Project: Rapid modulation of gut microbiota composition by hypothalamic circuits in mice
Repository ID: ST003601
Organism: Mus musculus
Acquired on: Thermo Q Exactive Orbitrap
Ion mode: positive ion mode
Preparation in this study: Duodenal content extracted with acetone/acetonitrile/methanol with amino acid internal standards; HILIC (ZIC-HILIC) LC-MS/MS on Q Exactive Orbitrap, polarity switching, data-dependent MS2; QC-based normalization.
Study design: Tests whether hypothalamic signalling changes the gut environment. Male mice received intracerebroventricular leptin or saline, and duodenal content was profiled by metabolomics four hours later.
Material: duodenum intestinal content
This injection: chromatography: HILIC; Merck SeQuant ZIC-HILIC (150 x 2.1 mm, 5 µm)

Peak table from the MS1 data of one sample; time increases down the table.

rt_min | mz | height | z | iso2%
8.88 | 118.065 | 1.5e6 | - | -
8.88 | 560.308 | 1.2e6 | 1 | -
8.88 | 383.229 | 8.2e5 | 1 | -
8.88 | 547.359 | 7.6e5 | - | -
8.88 | 391.201 | 6.9e5 | - | -
8.88 | 130.109 | 5.7e5 | - | -
8.88 | 474.292 | 5.1e5 | - | -
8.88 | 60.081 | 4.6e5 | - | -
8.88 | 456.281 | 4.2e5 | - | -
8.88 | 431.250 | 3.9e5 | 1 | -
8.88 | 678.417 | 2.8e5 | - | -
8.88 | 878.532 | 2.4e5 | - | -
8.88 | 184.064 | 1.6e5 | - | -
8.88 | 192.102 | 1.4e5 | - | -
8.88 | 413.312 | 1.4e5 | - | -
8.88 | 69.045 | 1.2e5 | - | -
8.93 | 480.345 | 1.5e6 | - | -
8.93 | 346.197 | 1.1e6 | - | -
8.93 | 184.072 | 8.8e5 | - | -
8.93 | 120.102 | 5.4e5 | - | -
8.93 | 352.187 | 4.6e5 | - | -
8.93 | 104.103 | 2.5e5 | - | -
8.93 | 573.303 | 2.1e5 | - | -
8.93 | 150.058 | 1.7e5 | - | -
8.93 | 134.081 | 1.6e5 | - | -
8.93 | 475.276 | 1.3e5 | - | -
8.99 | 223.108 | 8.1e5 | - | -
8.99 | 433.266 | 6.3e5 | - | -
8.99 | 659.339 | 6.1e5 | 1 | -
8.99 | 171.149 | 5.1e5 | - | -
8.99 | 176.128 | 3.9e5 | - | -
8.99 | 377.185 | 2.5e5 | - | -
8.99 | 423.224 | 2.5e5 | - | -
8.99 | 171.113 | 1.8e5 | - | -
8.99 | 476.252 | 1.1e5 | - | -
9.04 | 267.134 | 1.8e6 | 1 | -
9.04 | 83.063 | 9.2e5 | 1 | -
9.04 | 508.340 | 8.8e5 | - | -
9.04 | 350.174 | 8.2e5 | - | -
9.04 | 103.087 | 6.6e5 | - | -
9.04 | 822.402 | 2.9e5 | 1 | -
9.04 | 113.071 | 2.7e5 | - | -
9.04 | 131.082 | 1.7e5 | - | -
9.04 | 388.254 | 8.8e4 | - | -
9.10 | 229.154 | 1.4e6 | - | -
9.10 | 486.292 | 1.0e6 | - | -
9.10 | 313.121 | 1.9e5 | - | -
9.10 | 101.071 | 1.1e5 | - | -
9.15 | 138.049 | 1.6e6 | - | -
9.15 | 162.076 | 1.4e6 | - | -
9.15 | 158.068 | 1.1e6 | - | -
9.15 | 104.053 | 1.0e6 | - | -
9.15 | 630.308 | 7.6e5 | 1 | -
9.15 | 102.055 | 6.0e5 | - | -
9.15 | 334.186 | 4.6e5 | - | -
9.15 | 331.197 | 4.4e5 | - | -
9.15 | 109.063 | 3.4e5 | - | -
9.15 | 647.335 | 2.3e5 | - | -
9.15 | 559.308 | 1.4e5 | - | -
9.15 | 143.082 | 1.0e5 | - | -
9.15 | 130.533 | 8.0e4 | - | -
9.15 | 155.118 | 7.8e4 | - | -
9.15 | 841.482 | 5.9e4 | - | -
9.20 | 100.076 | 1.7e6 | - | -
9.20 | 286.176 | 5.9e5 | 1 | -
9.20 | 145.134 | 5.0e5 | - | -
9.20 | 532.297 | 3.8e5 | - | -
9.20 | 318.148 | 3.5e5 | - | -
9.20 | 297.144 | 3.5e5 | - | -
9.20 | 140.082 | 2.6e5 | - | -
9.20 | 226.118 | 2.4e5 | - | -
9.20 | 489.271 | 2.3e5 | - | -
9.20 | 444.281 | 2.2e5 | - | -
9.20 | 502.287 | 2.1e5 | - | -
9.20 | 579.350 | 2.0e5 | 1 | -
9.20 | 358.197 | 1.6e5 | - | -
9.20 | 599.339 | 1.5e5 | - | -
9.20 | 103.095 | 1.0e5 | - | -
9.20 | 460.223 | 8.8e4 | - | -
9.20 | 174.128 | 6.1e4 | - | -
9.20 | 269.107 | 4.4e4 | - | -
9.26 | 61.040 | 1.6e6 | - | -
9.26 | 161.092 | 7.1e5 | - | -
9.26 | 162.059 | 6.2e5 | - | -
9.26 | 124.100 | 6.0e5 | - | -
9.26 | 120.066 | 6.0e5 | - | -
9.26 | 281.149 | 4.4e5 | - | -
9.26 | 144.066 | 4.2e5 | - | -
9.26 | 363.169 | 4.2e5 | - | -
9.26 | 60.081 | 4.0e5 | - | -
9.26 | 461.260 | 3.6e5 | - | -
9.26 | 430.266 | 3.4e5 | - | -
9.26 | 352.186 | 3.0e5 | - | -
9.26 | 513.303 | 1.7e5 | - | -
9.26 | 536.335 | 1.6e5 | - | -
9.26 | 81.042 | 9.6e4 | - | -
9.26 | 166.072 | 7.8e4 | - | -
9.31 | 318.202 | 1.5e6 | 1 | -
9.31 | 180.087 | 4.9e5 | - | -
9.31 | 83.081 | 2.8e5 | - | -
